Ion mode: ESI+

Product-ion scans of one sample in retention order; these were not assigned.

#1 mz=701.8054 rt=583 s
166.129 = 8; 177.117 = 9; 247.833 = 8; 267.848 = 17; 409.271 = 8; 495.824 = 8; 549.350 = 10; 665.439 = 8; 698.489 = 15; 701.814 = 100.

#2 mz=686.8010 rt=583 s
316.985 = 20; 349.257 = 22; 380.236 = 16; 403.252 = 16; 437.281 = 19; 519.207 = 18; 683.540 = 32; 684.542 = 22; 685.297 = 21; 686.798 = 100.

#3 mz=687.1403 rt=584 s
115.074 = 8; 137.109 = 9; 235.126 = 8; 293.865 = 9; 395.005 = 7; 505.331 = 7; 683.543 = 11; 685.434 = 31; 685.467 = 19; 687.139 = 100.

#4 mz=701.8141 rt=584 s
235.102 = 7; 335.158 = 7; 373.246 = 7; 387.240 = 8; 518.355 = 8; 537.017 = 7; 694.479 = 10; 699.570 = 9; 700.138 = 10; 701.811 = 100.

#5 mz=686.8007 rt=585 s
81.029 = 8; 117.091 = 12; 166.126 = 13; 233.171 = 10; 235.164 = 9; 253.189 = 8; 253.848 = 11; 267.190 = 8; 685.151 = 8; 686.801 = 100.

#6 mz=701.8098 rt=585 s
206.130 = 8; 237.115 = 10; 307.112 = 10; 389.263 = 10; 398.270 = 8; 427.188 = 8; 587.340 = 8; 698.002 = 10; 699.478 = 10; 701.813 = 100.

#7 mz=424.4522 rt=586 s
135.966 = 7; 143.007 = 6; 185.121 = 8; 228.226 = 8; 237.110 = 5; 247.105 = 7; 263.126 = 5; 369.160 = 6; 422.187 = 6; 424.453 = 100.

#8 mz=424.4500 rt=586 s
80.947 = 9; 173.082 = 6; 283.168 = 6; 296.157 = 6; 315.148 = 6; 351.174 = 7; 357.051 = 7; 383.001 = 8; 422.262 = 6; 424.450 = 100.

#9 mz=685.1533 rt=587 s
117.089 = 75; 137.059 = 58; 175.134 = 67; 267.180 = 63; 390.312 = 69; 526.339 = 69; 679.466 = 64; 681.980 = 55; 682.477 = 100; 683.488 = 78.

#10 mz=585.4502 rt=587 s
165.051 = 6; 193.163 = 6; 210.101 = 7; 235.159 = 8; 553.429 = 6; 558.013 = 11; 562.996 = 7; 582.383 = 8; 583.379 = 6; 585.451 = 100.

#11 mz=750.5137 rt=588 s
117.091 = 15; 305.880 = 10; 568.876 = 10; 616.326 = 10; 746.484 = 10; 747.487 = 12; 747.512 = 11; 748.526 = 10; 748.861 = 13; 750.514 = 100.

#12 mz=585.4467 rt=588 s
176.007 = 4; 177.043 = 3; 290.932 = 4; 381.154 = 3; 433.180 = 3; 470.928 = 3; 486.375 = 5; 558.016 = 10; 583.340 = 3; 585.451 = 100.

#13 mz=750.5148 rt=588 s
175.135 = 10; 186.124 = 9; 331.233 = 8; 347.200 = 13; 347.925 = 9; 438.286 = 11; 457.296 = 10; 748.493 = 17; 748.571 = 21; 750.507 = 100.

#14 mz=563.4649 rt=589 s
209.118 = 100; 211.118 = 20; 237.113 = 43; 238.118 = 21; 293.172 = 29; 294.185 = 20; 507.399 = 27; 508.415 = 28; 561.393 = 22; 563.467 = 43.

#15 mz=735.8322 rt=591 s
99.077 = 14; 117.091 = 12; 195.157 = 11; 473.792 = 13; 733.016 = 19; 733.509 = 49; 733.574 = 10; 733.837 = 16; 734.018 = 18; 735.831 = 100.

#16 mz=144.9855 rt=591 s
121.965 = 100; 123.965 = 5; 131.961 = 48.

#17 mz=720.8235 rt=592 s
175.132 = 30; 195.802 = 19; 273.190 = 20; 327.119 = 20; 353.265 = 18; 650.462 = 21; 662.309 = 27; 699.828 = 17; 719.319 = 28; 720.829 = 100.

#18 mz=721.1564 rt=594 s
201.128 = 12; 311.877 = 16; 313.191 = 13; 387.002 = 22; 446.301 = 13; 689.466 = 12; 718.505 = 20; 719.490 = 13; 719.561 = 18; 721.163 = 100.

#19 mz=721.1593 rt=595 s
350.307 = 12; 466.900 = 9; 625.973 = 10; 696.473 = 9; 718.487 = 14; 718.613 = 11; 719.004 = 16; 719.419 = 13; 719.515 = 21; 721.161 = 100.

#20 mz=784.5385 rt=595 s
267.119 = 10; 365.739 = 12; 387.260 = 13; 615.495 = 13; 781.616 = 14; 782.296 = 35; 782.537 = 22; 782.798 = 11; 782.834 = 15; 784.546 = 100.

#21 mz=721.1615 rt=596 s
157.115 = 9; 213.058 = 10; 443.208 = 12; 658.808 = 10; 718.527 = 13; 718.853 = 12; 718.995 = 11; 719.378 = 20; 719.506 = 35; 721.160 = 100.

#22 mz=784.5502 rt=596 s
705.522 = 6; 708.317 = 7; 765.190 = 8; 781.028 = 7; 781.650 = 9; 782.048 = 17; 782.540 = 15; 782.854 = 11; 783.034 = 21; 784.540 = 100.

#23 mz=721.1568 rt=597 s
286.860 = 8; 308.289 = 8; 661.475 = 9; 689.484 = 8; 717.413 = 9; 717.488 = 8; 717.741 = 15; 718.500 = 12; 719.013 = 21; 721.150 = 100.

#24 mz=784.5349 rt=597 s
178.951 = 17; 311.284 = 13; 658.507 = 11; 782.055 = 25; 782.230 = 13; 782.283 = 27; 782.539 = 52; 782.804 = 29; 782.879 = 12; 784.542 = 100.

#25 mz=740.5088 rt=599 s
137.056 = 17; 721.164 = 19; 722.175 = 17; 737.165 = 22; 737.509 = 18; 737.570 = 13; 737.606 = 33; 738.029 = 28; 738.557 = 41; 740.518 = 100.

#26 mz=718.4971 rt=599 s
205.043 = 22; 212.125 = 24; 243.156 = 24; 251.170 = 25; 423.208 = 22; 547.379 = 23; 621.394 = 23; 716.483 = 32; 716.529 = 40; 718.507 = 100.

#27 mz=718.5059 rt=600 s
304.221 = 15; 690.976 = 18; 701.486 = 29; 716.056 = 18; 716.490 = 16; 716.520 = 22; 716.642 = 16; 716.743 = 17; 716.984 = 23; 718.508 = 100.

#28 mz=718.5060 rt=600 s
81.032 = 19; 235.134 = 14; 298.857 = 14; 344.697 = 17; 373.297 = 13; 591.747 = 14; 715.549 = 22; 715.598 = 27; 716.518 = 24; 718.503 = 100.

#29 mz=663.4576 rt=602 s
327.079 = 38; 363.172 = 13; 439.200 = 33; 495.265 = 84; 496.270 = 29; 551.321 = 39; 552.327 = 14; 607.386 = 27; 608.391 = 16; 663.451 = 100.

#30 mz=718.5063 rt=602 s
283.148 = 54; 439.201 = 49; 551.326 = 53; 607.397 = 47; 663.459 = 53; 702.439 = 45; 715.153 = 52; 715.475 = 89; 715.705 = 51; 716.012 = 100.

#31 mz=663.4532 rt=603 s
327.077 = 16; 383.141 = 22; 439.204 = 39; 440.203 = 13; 495.269 = 41; 496.266 = 33; 551.329 = 48; 607.394 = 28; 608.382 = 18; 663.458 = 100.

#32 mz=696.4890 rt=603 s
253.856 = 11; 305.870 = 11; 409.264 = 11; 409.767 = 11; 467.303 = 11; 496.329 = 11; 693.026 = 8; 693.137 = 9; 694.503 = 18; 696.493 = 100.

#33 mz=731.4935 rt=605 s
239.087 = 5; 647.433 = 6; 674.463 = 7; 685.432 = 12; 686.440 = 72; 687.445 = 100; 687.518 = 6; 688.445 = 26; 728.998 = 7; 731.489 = 14.

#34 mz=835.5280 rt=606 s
173.031 = 5; 173.078 = 100; 176.123 = 4; 611.306 = 5; 740.522 = 4; 831.581 = 8; 832.878 = 6; 833.231 = 12; 833.557 = 10; 833.907 = 11.

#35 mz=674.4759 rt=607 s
293.121 = 7; 407.369 = 5; 417.320 = 5; 439.149 = 5; 451.188 = 5; 671.484 = 7; 671.676 = 5; 672.012 = 5; 672.510 = 14; 674.476 = 100.

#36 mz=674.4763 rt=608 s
177.087 = 17; 197.076 = 15; 311.290 = 42; 385.185 = 16; 513.231 = 14; 603.398 = 15; 671.383 = 13; 672.484 = 41; 672.577 = 15; 674.478 = 100.

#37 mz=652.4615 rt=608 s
80.946 = 9; 311.298 = 11; 312.299 = 8; 447.263 = 7; 459.158 = 8; 548.470 = 7; 550.369 = 8; 650.156 = 8; 650.302 = 7; 652.462 = 100.

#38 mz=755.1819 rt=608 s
215.143 = 10; 222.114 = 10; 265.099 = 16; 267.176 = 12; 308.223 = 17; 478.310 = 12; 512.679 = 11; 751.258 = 12; 751.526 = 19; 755.185 = 100.

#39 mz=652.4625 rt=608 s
237.001 = 9; 264.264 = 11; 503.316 = 9; 594.357 = 8; 608.940 = 7; 620.744 = 8; 648.942 = 9; 649.463 = 11; 650.493 = 9; 652.467 = 100.

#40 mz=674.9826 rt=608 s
213.013 = 11; 248.972 = 12; 297.124 = 11; 311.309 = 13; 351.139 = 15; 351.724 = 13; 439.295 = 12; 503.410 = 12; 592.388 = 13; 674.979 = 100.

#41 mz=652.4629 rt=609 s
124.088 = 6; 217.102 = 8; 235.105 = 7; 265.267 = 7; 521.775 = 7; 551.354 = 8; 649.522 = 7; 649.981 = 11; 650.496 = 20; 652.462 = 100.

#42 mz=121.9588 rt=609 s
121.068 = 8; 121.964 = 100; 122.067 = 6.

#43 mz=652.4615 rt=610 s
307.122 = 16; 397.259 = 10; 431.205 = 10; 445.298 = 10; 480.332 = 12; 504.473 = 10; 640.622 = 13; 649.981 = 23; 650.478 = 12; 652.462 = 100.

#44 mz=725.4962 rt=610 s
179.079 = 11; 217.108 = 10; 685.433 = 100; 686.434 = 49; 687.454 = 12; 687.964 = 11; 710.248 = 9; 723.057 = 15; 723.972 = 12; 725.492 = 55.

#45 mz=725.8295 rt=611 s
87.043 = 11; 108.082 = 13; 473.978 = 11; 495.267 = 15; 685.433 = 100; 686.438 = 33; 687.440 = 13; 709.991 = 12; 723.993 = 19; 725.827 = 58.

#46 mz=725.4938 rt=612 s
237.155 = 12; 495.268 = 11; 525.353 = 13; 685.036 = 12; 685.441 = 100; 686.433 = 30; 706.824 = 12; 721.526 = 12; 723.477 = 14; 723.986 = 24.

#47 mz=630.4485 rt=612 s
151.063 = 9; 165.052 = 10; 197.065 = 9; 343.148 = 10; 391.283 = 9; 627.301 = 10; 627.388 = 13; 628.487 = 15; 628.787 = 11; 630.452 = 100.

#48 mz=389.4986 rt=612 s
176.076 = 85; 178.978 = 82; 225.118 = 70; 236.937 = 55; 243.057 = 52; 261.146 = 79; 293.121 = 85; 327.023 = 88; 329.129 = 61; 387.204 = 100.

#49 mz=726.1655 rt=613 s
331.225 = 19; 685.432 = 93; 686.444 = 50; 687.438 = 23; 723.493 = 35; 723.752 = 16; 723.830 = 16; 724.006 = 23; 724.240 = 17; 726.161 = 100.

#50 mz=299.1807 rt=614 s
85.995 = 5; 131.083 = 4; 195.131 = 11; 231.094 = 7; 239.126 = 4; 253.180 = 5; 256.915 = 5; 257.111 = 5; 283.175 = 9; 299.185 = 100.

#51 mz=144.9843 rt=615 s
121.965 = 100; 123.962 = 6; 131.961 = 37; 144.981 = 35.

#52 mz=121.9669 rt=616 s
95.055 = 12; 121.964 = 100.

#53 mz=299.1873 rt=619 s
85.063 = 31; 131.084 = 33; 149.050 = 28; 162.053 = 31; 184.889 = 78; 188.856 = 34; 229.003 = 53; 238.902 = 45; 253.179 = 100.

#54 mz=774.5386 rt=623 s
117.089 = 15; 394.214 = 10; 596.884 = 11; 762.894 = 12; 770.638 = 14; 771.522 = 13; 771.631 = 11; 772.531 = 15; 772.875 = 22; 774.532 = 100.

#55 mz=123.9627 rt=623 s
83.058 = 44; 115.962 = 17; 123.964 = 100.

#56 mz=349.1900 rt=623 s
177.127 = 6; 210.085 = 7; 217.129 = 10; 289.109 = 5; 293.121 = 7; 303.999 = 5; 321.205 = 7; 347.142 = 5; 347.175 = 18; 349.188 = 100.

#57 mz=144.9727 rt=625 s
121.965 = 100; 131.961 = 32.

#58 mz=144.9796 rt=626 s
103.954 = 3; 121.965 = 100; 131.961 = 40; 144.981 = 34.

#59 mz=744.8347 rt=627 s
123.023 = 12; 158.135 = 12; 267.186 = 15; 394.728 = 15; 583.889 = 13; 726.148 = 22; 741.166 = 14; 742.767 = 18; 743.258 = 21; 744.842 = 100.

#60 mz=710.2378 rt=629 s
233.174 = 24; 293.193 = 23; 389.242 = 22; 390.924 = 22; 438.288 = 23; 525.348 = 22; 706.491 = 31; 708.355 = 31; 708.481 = 37; 710.244 = 100.

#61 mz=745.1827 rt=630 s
83.054 = 10; 247.827 = 15; 714.199 = 10; 741.830 = 10; 742.007 = 12; 742.764 = 11; 743.012 = 9; 743.530 = 18; 743.576 = 11; 745.175 = 100.
